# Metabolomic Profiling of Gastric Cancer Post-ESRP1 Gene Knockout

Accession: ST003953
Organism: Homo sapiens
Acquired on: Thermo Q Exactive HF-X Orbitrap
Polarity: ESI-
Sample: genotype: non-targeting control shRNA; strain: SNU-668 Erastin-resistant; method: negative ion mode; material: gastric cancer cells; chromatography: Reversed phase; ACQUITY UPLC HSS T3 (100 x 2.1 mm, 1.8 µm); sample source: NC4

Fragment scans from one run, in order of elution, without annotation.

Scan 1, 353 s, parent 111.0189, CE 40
peakList = {
    68.9945: 26,
    85.0478: 14,
    111.0190: 100
}

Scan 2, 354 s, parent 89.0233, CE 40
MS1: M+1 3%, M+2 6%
peakList = {
    71.0127: 3,
    87.0074: 2,
    89.0233: 100
}

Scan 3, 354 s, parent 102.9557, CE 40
peakList = {
    57.0334: 57,
    68.0980: 43,
    70.9275: 49,
    92.9589: 100
}

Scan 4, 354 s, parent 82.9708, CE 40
peakList = {
    58.4418: 100,
    59.7790: 80
}

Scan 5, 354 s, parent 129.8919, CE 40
peakList = {
    61.9872: 9,
    102.9872: 8,
    129.8917: 100
}

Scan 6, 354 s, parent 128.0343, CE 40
peakList = {
    61.9872: 20,
    77.0496: 10,
    128.0343: 100
}

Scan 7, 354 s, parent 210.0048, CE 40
peakList = {
    61.9872: 100
}

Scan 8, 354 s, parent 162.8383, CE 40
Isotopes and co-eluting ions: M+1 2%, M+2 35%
peakList = {
    162.8384: 100,
    162.8871: 1,
    162.9023: 1
}

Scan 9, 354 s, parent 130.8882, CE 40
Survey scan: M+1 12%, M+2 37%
peakList = {
    102.9871: 1,
    130.8883: 100
}

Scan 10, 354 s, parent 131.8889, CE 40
peakList = {
    83.1230: 4,
    87.8239: 4,
    115.9193: 9,
    131.8890: 100
}

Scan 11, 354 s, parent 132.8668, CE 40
peakList = {
    62.0699: 3,
    92.0240: 8,
    107.0335: 4,
    115.9187: 4,
    132.8658: 100
}

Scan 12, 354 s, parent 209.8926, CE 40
peakList = {
    61.9872: 100
}

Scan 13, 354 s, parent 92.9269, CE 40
peakList = {
    53.9822: 1,
    69.5317: 2,
    80.0612: 1,
    92.9269: 100
}

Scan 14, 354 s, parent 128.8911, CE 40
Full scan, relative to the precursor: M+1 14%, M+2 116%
peakList = {
    61.9874: 1,
    69.0443: 1,
    88.0395: 1,
    128.8912: 100
}

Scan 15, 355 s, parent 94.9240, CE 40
peakList = {
    70.9371: 2,
    78.9579: 37,
    94.9238: 100
}

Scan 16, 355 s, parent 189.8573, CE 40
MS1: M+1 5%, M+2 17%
peakList = {
    61.9873: 17,
    102.9475: 4,
    143.8642: 100,
    145.8613: 14,
    161.8743: 11,
    189.8570: 12
}

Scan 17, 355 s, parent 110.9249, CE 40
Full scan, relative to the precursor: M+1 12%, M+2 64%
peakList = {
    68.9944: 12,
    87.0555: 6,
    110.9252: 100
}

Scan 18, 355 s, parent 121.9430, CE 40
peakList = {
    61.9873: 100,
    94.9557: 20,
    95.0116: 6
}

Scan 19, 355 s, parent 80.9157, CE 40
peakList = {
    58.9539: 1,
    80.9157: 100
}

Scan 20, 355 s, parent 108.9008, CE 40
peakList = {
    80.1531: 43,
    108.9006: 100
}

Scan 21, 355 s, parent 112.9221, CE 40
peakList = {
    68.9945: 22,
    80.1464: 8,
    102.9880: 8,
    112.9223: 100
}

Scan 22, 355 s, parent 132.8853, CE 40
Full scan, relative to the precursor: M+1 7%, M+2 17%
peakList = {
    92.0241: 2,
    115.9189: 3,
    132.8854: 100
}

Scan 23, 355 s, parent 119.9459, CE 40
peakList = {
    61.9872: 100,
    92.9587: 9
}

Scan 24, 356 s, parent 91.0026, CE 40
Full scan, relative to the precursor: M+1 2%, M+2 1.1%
peakList = {
    75.5702: 99,
    84.8826: 100
}

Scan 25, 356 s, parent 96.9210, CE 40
peakList = {
    60.9990: 5,
    78.9580: 100,
    96.9208: 56
}

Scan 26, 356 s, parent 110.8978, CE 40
peakList = {
    60.0380: 39,
    68.9945: 100,
    110.8980: 71
}

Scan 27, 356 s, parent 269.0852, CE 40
peakList = {
    61.9873: 20,
    62.9629: 5,
    92.9269: 24,
    93.0329: 4,
    94.9240: 22,
    110.9251: 4,
    138.9194: 5,
    141.8226: 3,
    150.8869: 4,
    152.8830: 6,
    155.9103: 98,
    155.9881: 9,
    156.9117: 8,
    205.1231: 20,
    269.0847: 100
}

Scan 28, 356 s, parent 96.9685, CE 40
peakList = {
    62.4306: 6,
    78.9581: 100,
    92.7919: 6
}

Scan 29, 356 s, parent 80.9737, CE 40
peakList = {
    51.9136: 100
}

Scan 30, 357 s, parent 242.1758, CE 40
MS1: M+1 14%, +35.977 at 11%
peakList = {
    61.9875: 2,
    110.9250: 3,
    128.8912: 60,
    129.8928: 6,
    138.9195: 5,
    160.8404: 5,
    162.8390: 10,
    175.9689: 2,
    181.1591: 21,
    182.1615: 2,
    224.1659: 4,
    225.1490: 37,
    226.1513: 4,
    242.1760: 100
}

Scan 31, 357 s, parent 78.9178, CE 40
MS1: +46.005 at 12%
peakList = {
    63.9617: 1,
    78.9177: 100
}

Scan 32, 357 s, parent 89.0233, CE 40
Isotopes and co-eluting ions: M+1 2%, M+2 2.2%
peakList = {
    51.0367: 1,
    71.0127: 3,
    87.0075: 2,
    89.0233: 100
}

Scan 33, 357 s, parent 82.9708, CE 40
peakList = {
    51.0399: 78,
    51.1620: 89,
    53.6221: 100,
    58.5890: 90,
    58.6039: 98,
    64.4881: 79,
    65.5881: 83,
    66.3467: 87,
    67.2388: 96,
    67.4983: 92,
    71.2415: 79,
    71.7620: 80,
    74.2503: 76,
    74.5821: 72,
    80.1423: 86,
    80.3794: 82
}

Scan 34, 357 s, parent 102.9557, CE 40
peakList = {
    57.0328: 100,
    81.1917: 94
}

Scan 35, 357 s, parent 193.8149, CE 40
peakList = {
    61.9873: 4,
    158.8459: 10,
    160.8413: 100,
    193.8149: 4
}

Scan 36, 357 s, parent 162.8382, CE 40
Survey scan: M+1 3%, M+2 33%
peakList = {
    162.7882: 1,
    162.8383: 100,
    162.8618: 3,
    162.9027: 1
}

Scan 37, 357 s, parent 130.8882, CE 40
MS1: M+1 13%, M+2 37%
peakList = {
    80.0685: 1,
    130.8882: 100
}

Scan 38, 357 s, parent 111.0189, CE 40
peakList = {
    68.9946: 54,
    111.0188: 100
}

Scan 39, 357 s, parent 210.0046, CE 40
peakList = {
    61.9872: 100
}

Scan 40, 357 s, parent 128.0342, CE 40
peakList = {
    61.9871: 20,
    113.1455: 11,
    115.9776: 12,
    128.0339: 100
}

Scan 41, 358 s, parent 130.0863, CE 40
peakList = {
    61.9872: 20,
    102.9873: 11,
    125.1010: 9,
    130.0863: 100
}

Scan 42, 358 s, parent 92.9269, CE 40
peakList = {
    92.9269: 100,
    93.0330: 8
}

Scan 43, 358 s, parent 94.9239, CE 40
peakList = {
    67.9525: 2,
    78.9580: 25,
    79.9561: 3,
    94.9239: 100
}

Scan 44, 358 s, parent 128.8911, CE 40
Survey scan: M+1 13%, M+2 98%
peakList = {
    61.9870: 2,
    63.9642: 1,
    88.0390: 1,
    128.8913: 100
}

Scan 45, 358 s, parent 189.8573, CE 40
peakList = {
    61.9872: 17,
    143.8642: 100,
    145.8617: 12,
    161.8747: 15,
    189.8575: 12
}

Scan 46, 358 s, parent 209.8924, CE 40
peakList = {
    61.9873: 100
}

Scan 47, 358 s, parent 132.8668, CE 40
peakList = {
    92.0242: 11,
    115.9199: 9,
    132.8662: 100
}

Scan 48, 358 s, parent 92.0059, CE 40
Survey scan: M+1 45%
peakList = {
    50.6129: 100
}

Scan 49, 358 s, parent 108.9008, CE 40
peakList = {
    75.2263: 35,
    108.9010: 100
}

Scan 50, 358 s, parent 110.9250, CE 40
peakList = {
    68.9948: 13,
    110.9249: 100
}

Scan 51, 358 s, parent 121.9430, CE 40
peakList = {
    61.9872: 100,
    94.0284: 8,
    94.9569: 7,
    121.9436: 7
}

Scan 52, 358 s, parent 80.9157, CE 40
peakList = {
    77.9566: 1,
    80.9157: 100
}

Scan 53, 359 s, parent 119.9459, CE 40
peakList = {
    61.9872: 100,
    92.9593: 4
}

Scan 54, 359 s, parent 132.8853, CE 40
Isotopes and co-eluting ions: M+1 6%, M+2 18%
peakList = {
    62.9613: 2,
    92.0240: 5,
    115.9202: 3,
    132.8855: 100
}

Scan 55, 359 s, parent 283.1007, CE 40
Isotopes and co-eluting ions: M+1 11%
peakList = {
    61.9874: 2,
    89.9337: 2,
    92.0255: 2,
    92.9268: 15,
    93.0333: 3,
    94.9235: 4,
    120.0198: 2,
    128.8908: 5,
    130.8887: 5,
    155.9878: 9,
    167.9363: 5,
    169.9344: 3,
    204.0475: 2,
    210.8410: 2,
    219.1386: 17,
    220.1421: 2,
    224.8150: 3,
    283.1010: 100
}

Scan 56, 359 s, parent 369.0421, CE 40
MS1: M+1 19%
peakList = {
    61.9873: 60,
    148.9678: 16,
    164.9630: 42,
    165.9625: 10,
    183.0101: 33,
    199.0063: 21,
    200.8605: 5,
    220.9810: 8,
    221.0262: 100,
    222.0286: 12,
    303.1016: 9
}

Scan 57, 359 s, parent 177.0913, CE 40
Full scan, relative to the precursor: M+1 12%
peakList = {
    61.9872: 100,
    69.0334: 47,
    71.0489: 48,
    80.9150: 13,
    92.9267: 29,
    107.0490: 11,
    119.9456: 34,
    141.8675: 66,
    147.0785: 11,
    149.0223: 23,
    160.8422: 13,
    177.0937: 24
}

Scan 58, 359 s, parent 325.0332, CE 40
peakList = {
    56.9601: 5,
    92.9264: 13,
    119.0487: 4,
    130.8881: 6,
    132.8849: 8,
    149.0215: 36,
    150.0226: 6,
    151.0189: 5,
    177.0169: 51,
    178.0185: 8,
    179.0127: 10,
    183.0113: 100,
    184.0173: 19
}

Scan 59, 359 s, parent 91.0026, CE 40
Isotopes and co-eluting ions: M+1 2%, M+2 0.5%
peakList = {
    62.0103: 100,
    63.1754: 91
}

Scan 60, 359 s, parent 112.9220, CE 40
peakList = {
    51.1945: 12,
    68.9946: 37,
    83.7765: 11,
    98.4361: 12,
    109.4854: 10,
    112.9221: 100
}

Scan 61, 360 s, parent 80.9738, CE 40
peakList = {
    80.8946: 1,
    80.9157: 100
}

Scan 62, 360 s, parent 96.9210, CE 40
peakList = {
    78.9579: 100,
    96.9210: 69
}

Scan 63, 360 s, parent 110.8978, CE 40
peakList = {
    68.9946: 78,
    110.8974: 100
}

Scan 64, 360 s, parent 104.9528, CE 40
peakList = {
    50.3686: 77,
    60.3406: 100,
    72.0381: 74,
    80.1473: 80,
    92.9589: 86
}

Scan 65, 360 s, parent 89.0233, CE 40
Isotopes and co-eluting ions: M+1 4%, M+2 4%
peakList = {
    67.9101: 1,
    71.0128: 3,
    87.0075: 1,
    89.0233: 100
}

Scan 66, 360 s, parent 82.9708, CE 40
peakList = {
    54.8183: 91,
    74.4888: 100
}

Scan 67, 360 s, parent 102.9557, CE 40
peakList = {
    58.9043: 56,
    61.2312: 70,
    61.6653: 60,
    68.8685: 63,
    74.9613: 66,
    75.0430: 100,
    96.4905: 60
}

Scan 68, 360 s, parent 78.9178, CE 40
peakList = {
    78.9178: 100,
    78.9582: 5
}

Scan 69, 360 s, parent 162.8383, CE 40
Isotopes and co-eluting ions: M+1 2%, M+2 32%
peakList = {
    127.8690: 1,
    162.8383: 100
}

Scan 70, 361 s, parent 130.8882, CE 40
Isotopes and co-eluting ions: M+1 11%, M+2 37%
peakList = {
    115.9205: 1,
    130.8883: 100
}

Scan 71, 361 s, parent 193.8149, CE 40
peakList = {
    158.8458: 10,
    160.8413: 100,
    193.8150: 4
}

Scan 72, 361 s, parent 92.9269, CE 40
peakList = {
    50.8495: 1,
    85.0169: 1,
    92.9269: 100
}

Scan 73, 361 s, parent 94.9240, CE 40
peakList = {
    78.9578: 16,
    79.9561: 1,
    94.9239: 100
}

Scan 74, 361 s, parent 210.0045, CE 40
peakList = {
    61.9873: 100
}
